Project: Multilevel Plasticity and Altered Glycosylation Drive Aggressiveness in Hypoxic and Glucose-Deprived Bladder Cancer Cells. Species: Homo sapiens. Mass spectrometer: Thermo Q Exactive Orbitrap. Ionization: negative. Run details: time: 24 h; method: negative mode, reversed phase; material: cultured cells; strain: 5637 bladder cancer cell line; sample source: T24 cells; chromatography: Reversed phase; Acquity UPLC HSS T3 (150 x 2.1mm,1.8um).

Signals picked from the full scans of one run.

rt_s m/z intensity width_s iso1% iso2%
2 248.9134 6.5e4 15 - -
2 226.9134 5.6e4 14 - -
2 296.9486 4.9e4 7 - -
4 212.9584 7.4e4 32 - -
4 296.8522 6.4e4 39 - -
4 184.8764 5.8e4 12 - -
5 271.8880 6.2e4 10 - -
5 318.7994 5.9e4 16 - -
6 134.9872 5.2e5 36 - -
6 178.9121 7.0e4 12 - -
6 129.0186 6.1e4 14 - -
6 237.8884 5.9e4 19 - -
6 322.8916 5.7e4 33 - -
6 392.8351 5.2e4 10 - -
8 230.8826 2.1e5 41 - -
8 178.9841 1.6e5 35 - -
8 317.8812 9.3e4 39 - -
8 190.9354 8.0e4 32 - -
9 203.9368 1.4e5 39 - -
9 101.9509 1.3e5 40 - -
9 155.0264 7.3e4 40 - -
9 301.8627 6.7e4 32 - -
9 256.8390 6.5e4 24 - -
9 273.8679 6.5e4 5 - -
9 296.8647 6.0e4 11 - -
9 269.9073 6.0e4 39 - -
9 327.8783 5.4e4 11 - -
10 140.9855 3.4e5 43 - -
10 453.7872 9.6e4 36 - -
10 308.8992 7.3e4 8 - -
10 454.8056 7.0e4 18 - -
10 136.8715 6.2e4 17 - -
12 343.8462 1.3e5 40 - -
12 286.8981 9.2e4 33 - -
12 358.9738 8.3e4 20 - -
12 120.8980 6.3e4 21 - -
12 102.9558 5.8e4 11 - -
13 370.8701 2.5e5 40 - -
13 174.8649 8.5e4 36 - -
13 372.9893 5.7e4 12 - -
13 108.9878 5.4e4 12 - -
14 283.8526 5.8e4 12 - -
14 166.8913 5.6e4 17 - -
16 159.9817 5.7e4 12 - -
17 295.9168 5.4e4 12 - -
17 161.8840 5.4e4 14 - -
18 153.9119 1.4e5 40 - -
18 127.0393 6.1e4 13 - -
18 181.8993 5.6e4 7 - -
19 168.9486 2.9e5 42 - -
19 119.9143 1.7e5 43 - -
19 145.9301 1.4e5 43 - -
19 154.9737 1.0e5 42 - -
19 80.9738 6.5e4 41 - -
19 144.9087 5.9e4 13 - -
19 341.8193 5.6e4 11 - -
21 396.8392 1.1e5 36 - -
21 212.9161 7.0e4 38 - -
22 242.9173 6.8e4 30 - -
22 338.8327 6.6e4 12 - -
22 229.9644 6.2e4 7 - -
22 316.8717 5.9e4 29 - -
23 343.8230 1.5e5 39 - -
23 174.9636 7.6e4 9 - -
23 207.9413 7.0e4 24 - -
23 242.8767 6.9e4 31 - -
23 310.8717 6.5e4 11 - -
23 202.9611 5.1e4 9 - -
25 242.9083 7.3e4 36 - -
25 100.9525 6.7e4 32 - -
25 438.8219 5.2e4 13 - -
26 218.9638 9.8e4 40 - -
26 288.8073 6.0e4 12 - -
26 168.9313 5.3e4 8 - -
27 174.9635 7.5e4 5 - -
29 161.9253 4.2e5 42 - -
29 257.9019 2.1e5 39 - -
29 314.8186 2.0e5 40 - -
29 352.8709 6.9e4 20 - -
29 150.9887 6.9e4 30 - -
29 226.9814 6.6e4 5 - -
29 171.9042 6.6e4 38 - -
29 283.8525 5.9e4 19 - -
29 247.8855 5.9e4 12 - -
29 273.8679 5.6e4 12 - -
29 395.8302 5.6e4 15 - -
29 515.7751 5.5e4 11 - -
29 92.9190 5.5e4 34 - -
29 296.8406 5.1e4 11 - -
30 308.8746 1.6e5 40 - -
30 207.9411 6.1e4 11 - -
31 129.0186 6.0e4 15 - -
33 306.9385 2.1e5 42 - -
33 295.8327 6.2e4 12 - -
34 223.9122 3.2e5 40 - -
34 498.7855 1.5e5 40 - -
34 353.8495 1.3e5 37 - -
34 454.8056 7.0e4 5 - -
34 252.8302 6.2e4 22 - -
34 165.0404 5.1e4 11 - -
35 226.9184 4.9e5 42 - -
35 194.9053 3.2e5 41 - -
35 342.8451 2.8e5 39 - -
35 311.8341 1.9e5 40 - -
35 151.8963 9.9e4 40 - -
35 196.9211 7.6e4 39 - -
35 257.9200 7.2e4 5 - -
35 379.8217 6.7e4 40 - -
35 166.8914 6.6e4 16 - -
35 358.9738 5.9e4 13 - -
35 237.8884 5.4e4 11 - -
37 207.9227 8.3e4 21 - -
37 322.8641 6.4e4 33 - -
38 127.8695 2.1e5 40 - -
38 242.8880 2.1e5 40 - -
38 303.9129 1.4e5 42 - -
38 219.8628 1.4e5 40 - -
38 257.8200 1.0e5 38 - -
38 276.8588 7.6e4 19 - -
38 246.8648 7.1e4 7 - -
38 233.8799 5.8e4 7 - -
39 288.9374 5.3e5 41 - -
39 163.9409 4.8e5 43 - -
39 168.8359 4.5e5 4 - -
39 213.8878 4.4e5 42 - -
39 209.9492 4.3e5 4 - -
39 232.8591 4.0e5 39 - -
39 148.9492 3.7e5 7 - -
39 130.9829 3.7e5 8 - -
39 125.8724 3.4e5 40 - -
39 241.8833 3.2e5 42 - -
39 256.8940 3.1e5 40 - -
39 164.9345 2.9e5 7 - -
39 231.8717 2.4e5 42 - -
39 289.8865 2.3e5 42 - -
39 304.9091 2.3e5 8 - -
39 114.9878 2.3e5 7 - -
39 219.8457 2.2e5 40 - -
39 234.8562 2.2e5 40 - -
39 265.8518 1.9e5 40 - -
39 292.8979 1.9e5 7 - -
39 272.9599 1.9e5 5 - -
39 291.8668 1.6e5 40 - -
39 150.9464 1.5e5 7 - -
39 338.8898 1.4e5 38 - -
39 161.8494 1.4e5 40 - -
39 222.8302 1.3e5 5 - -
39 208.9611 1.2e5 19 - -
39 231.8831 1.2e5 40 - -
39 203.8445 1.2e5 5 - -
39 277.9045 1.0e5 9 - -
39 294.8805 8.7e4 34 - -
39 320.9029 8.2e4 39 - -
41 424.8192 9.1e4 32 - -
41 181.8977 8.0e4 7 - -
41 148.9667 5.8e4 11 - -
42 122.9865 4.6e5 9 - -
42 247.9243 3.6e5 8 - -
42 343.8948 3.0e5 4 - -
42 218.9705 2.9e5 6 - -
42 235.9608 2.2e5 4 - -
42 259.9342 1.9e5 17 - -
42 275.9186 1.8e5 5 - -
42 363.8941 1.6e5 6 - -
43 501.8644 5.4e5 5 - -
43 164.9471 5.1e5 6 - -
43 650.8700 5.0e5 5 - -
43 469.9147 4.5e5 4 - -
43 326.9508 3.5e5 5 - -
43 569.8520 3.2e5 5 - -
43 349.0616 2.9e5 5 - -
43 381.8632 1.1e5 5 - -
43 219.1757 7.9e4 44 - -
45 322.9053 5.3e5 5 - -
45 734.8313 4.6e5 5 - -
45 614.8291 4.4e5 5 - -
45 325.9074 4.3e5 5 - -
45 546.8414 3.7e5 5 - -
45 478.8538 3.6e5 5 - -
45 392.8970 3.1e5 5 - -
45 718.8577 2.6e5 5 - -
45 342.8783 2.3e5 5 - -
45 461.8830 2.2e5 5 - -
45 485.8892 2.0e5 5 - -
45 417.9010 1.9e5 5 - -
45 241.0922 1.5e5 5 - -
45 270.8917 1.4e5 5 - -
45 449.8509 1.3e5 5 - -
45 517.8382 1.0e5 5 - -
46 173.1040 3.1e5 8 - -
48 145.0612 5.4e5 5 - -
48 154.0616 2.2e5 12 - -
48 242.0802 1.9e5 5 - -
49 288.8172 5.4e5 5 - -
49 274.8405 5.0e5 9 - -
49 346.7761 5.0e5 5 - -
49 195.7368 5.0e5 12 - -
49 226.8166 4.5e5 3 - -
49 332.7991 4.4e5 5 - -
49 301.9257 4.1e5 5 - -
49 236.8662 3.9e5 9 - -
49 344.7789 3.9e5 5 - -
49 377.0867 3.7e5 5 - -
49 455.9100 3.7e5 3 - -
49 397.9510 3.6e5 5 - -
49 286.9714 3.2e5 9 - -
49 166.8602 3.2e5 5 - -
49 264.7818 3.0e5 5 - -
49 277.0336 2.9e5 5 - -
49 348.7732 2.9e5 5 - -
49 294.8253 2.8e5 6 - -
49 457.9549 2.7e5 6 - -
49 195.0512 2.6e5 5 - -
49 260.7877 2.6e5 3 - -
49 348.9447 2.3e5 10 - -
49 273.9718 2.2e5 5 - -
49 112.8951 2.1e5 6 - -
49 290.8145 1.9e5 9 - -
49 338.7131 1.7e5 9 - -
49 293.9016 1.7e5 5 - -
49 336.9260 1.7e5 7 - -
49 382.9057 1.3e5 6 - -
51 244.0233 5.0e5 7 - -
51 662.1036 4.8e5 4 - -
51 228.8613 4.1e5 9 - -
51 172.8991 3.9e5 10 - -
51 720.0627 3.8e5 5 - -
51 216.8814 3.4e5 10 - -
51 138.9140 3.1e5 11 - -
51 248.8640 3.1e5 10 - -
51 390.8055 2.9e5 10 - -
51 366.0584 2.9e5 4 - -
51 392.8027 2.8e5 10 - -
51 230.8581 2.5e5 10 - -
51 385.9648 2.5e5 7 - -
51 197.7874 2.3e5 12 - -
51 259.9713 2.3e5 6 - -
51 350.8178 2.3e5 10 - -
51 281.9794 2.1e5 6 - -
51 211.0012 2.1e5 14 - -
51 197.7733 2.0e5 11 - -
51 363.9830 1.9e5 6 - -
51 195.7763 1.8e5 7 - -
51 334.9290 1.7e5 12 - -
51 195.7909 1.5e5 12 - -
51 406.7793 1.4e5 9 - -
52 394.8472 4.0e5 11 - -
52 256.8773 3.2e5 12 - -
52 250.8608 3.1e5 12 - -
52 348.8208 3.1e5 9 - -
52 252.9056 2.9e5 11 - -
52 290.8614 2.9e5 10 - -
52 378.0136 2.7e5 7 - -
52 110.9843 2.3e5 12 - -
52 343.9958 2.2e5 10 - -
52 316.0130 2.1e5 9 - -
52 221.9847 2.0e5 6 - -
52 237.9893 1.7e5 7 - -
52 199.7311 1.7e5 19 - -
52 208.9844 1.4e5 11 - -
52 252.8579 1.3e5 10 - -
53 223.8315 4.8e5 9 - -
53 261.8059 3.5e5 10 - -
53 302.0525 3.4e5 5 - -
53 199.7289 2.9e5 12 - -
53 220.7980 2.8e5 12 - -
53 199.8817 2.8e5 11 - -
53 129.0185 2.7e5 10 - -
53 319.8121 2.4e5 14 - -
53 199.8330 2.1e5 9 - -
53 326.9898 1.6e5 8 - -
53 199.8385 1.6e5 10 - -
53 212.8573 1.6e5 7 - -
53 330.8805 1.4e5 7 - -
53 660.3105 1.3e5 6 - -
54 199.7743 3.3e5 9 - -
54 202.9095 3.1e5 15 - -
54 138.9202 2.9e5 21 - -
54 218.8010 2.3e5 9 - -
54 140.9173 2.0e5 23 - -
54 340.7577 2.0e5 11 - -
54 214.8543 2.0e5 10 - -
54 288.8079 1.7e5 23 - -
54 281.8018 1.6e5 10 - -
54 336.7165 1.6e5 10 - -
54 200.9209 1.5e5 14 - -
54 199.8209 1.4e5 11 - -
54 342.7549 1.4e5 6 - -
54 292.8581 1.4e5 9 - -
54 186.9150 1.3e5 9 - -
54 230.0154 9.1e4 9 - -
56 132.9216 5.3e5 11 - -
56 266.8263 5.2e5 9 - -
56 264.8292 5.2e5 10 - -
56 232.9028 5.1e5 11 - -
56 262.7847 4.4e5 10 - -
56 280.8019 3.9e5 11 - -
56 204.8250 3.8e5 11 - -
56 132.8856 3.4e5 10 - -
56 230.8492 3.2e5 11 - -
56 282.7989 3.0e5 11 - -
56 197.8227 2.8e5 12 - -
56 289.0338 2.5e5 15 - -
56 404.8033 2.5e5 8 - -
56 192.8895 2.5e5 10 - -
56 286.8114 2.3e5 7 - -
56 148.8907 2.2e5 11 - -
56 268.8233 2.2e5 9 - -
56 324.7852 2.1e5 12 - -
56 226.8365 2.1e5 14 - -
56 198.9244 2.1e5 5 - -
56 322.7884 2.0e5 10 - -
56 210.8642 1.9e5 8 - -
56 272.7403 1.8e5 8 - -
56 302.7842 1.8e5 16 - -
56 279.8048 1.7e5 11 - -
56 362.7398 1.7e5 14 - -
56 210.8913 1.7e5 5 - -
56 270.8678 1.6e5 9 - -
56 400.7614 1.6e5 9 - -
56 166.9690 1.6e5 8 - -
56 338.7607 1.5e5 14 - -
56 456.8478 1.4e5 9 - -
56 326.7819 1.4e5 9 - -
56 312.8409 1.1e5 5 - -
56 243.8278 8.7e4 6 - -
57 228.8522 4.9e5 13 - -
57 174.9146 4.5e5 16 - -
57 326.8296 4.2e5 10 - -
57 342.8023 4.1e5 11 - -
57 286.8403 3.8e5 10 - -
57 259.0231 3.4e5 16 - -
57 328.8266 2.9e5 9 - -
57 254.8816 2.7e5 9 - -
57 98.9728 2.7e5 14 - -
57 252.8930 2.7e5 9 - -
57 143.9009 2.6e5 5 - -
57 202.8279 2.4e5 12 - -
57 388.8310 2.3e5 8 - -
57 190.8924 2.2e5 11 - -
57 434.8655 2.0e5 9 - -
57 352.8617 2.0e5 10 - -
57 197.7790 1.9e5 18 - -
57 606.0761 1.8e5 11 - -
57 252.8370 1.7e5 6 - -
57 125.0001 1.6e5 10 - -
57 292.9244 1.6e5 9 - -
57 402.7581 1.5e5 8 - -
57 220.8472 1.4e5 8 - -
57 386.7851 1.4e5 11 - -
57 130.9565 1.4e5 14 - -
57 288.7128 1.4e5 6 - -
57 138.9538 1.3e5 13 - -
57 110.9748 1.2e5 9 - -
57 134.8938 1.1e5 10 - -
57 232.8734 1.0e5 17 - -
57 310.8519 9.7e4 6 - -
57 266.8331 8.4e4 6 - -
58 87.0077 3.6e5 13 - -
58 117.0184 2.9e5 11 - -
58 344.7993 2.7e5 10 - -
58 306.8254 2.7e5 11 - -
58 283.8463 2.1e5 8 - -
58 330.8713 2.0e5 9 - -
58 206.8605 1.9e5 12 - -
58 304.7809 1.6e5 14 - -
58 384.7886 1.6e5 9 - -
58 290.8526 1.4e5 10 - -
58 412.8835 1.4e5 8 - -
58 96.9432 1.4e5 15 - -
58 232.8934 1.2e5 9 - -
58 276.8638 1.2e5 5 - -
58 356.7222 1.1e5 8 - -
58 254.8724 1.0e5 8 - -
58 221.9031 8.8e4 27 - -
59 336.8787 4.7e5 8 - -
59 290.9686 3.9e5 14 - -
59 284.8339 3.9e5 10 - -
59 274.8785 3.8e5 9 - -
59 156.9153 3.7e5 10 - -
59 314.8967 3.4e5 8 - -
59 160.8490 3.1e5 13 - -
59 142.9744 2.0e5 20 - -
59 244.8248 1.7e5 13 - -
59 228.8428 1.6e5 12 - -
59 290.8434 1.6e5 8 - -
59 195.7820 1.6e5 18 - -
59 276.8754 1.5e5 6 - -
59 268.8618 1.5e5 10 - -
59 162.7828 1.4e5 20 - -
59 296.8602 1.4e5 8 - -
59 170.8928 1.3e5 15 - -
59 330.8616 1.0e5 6 - -
59 218.9047 1.0e5 10 - -
59 280.0275 1.0e5 19 - -
59 372.6953 8.2e4 9 - -
61 140.9534 5.1e5 23 - -
61 98.9549 4.8e5 13 - -
61 216.9099 4.6e5 9 - -
61 160.8357 3.5e5 18 - -
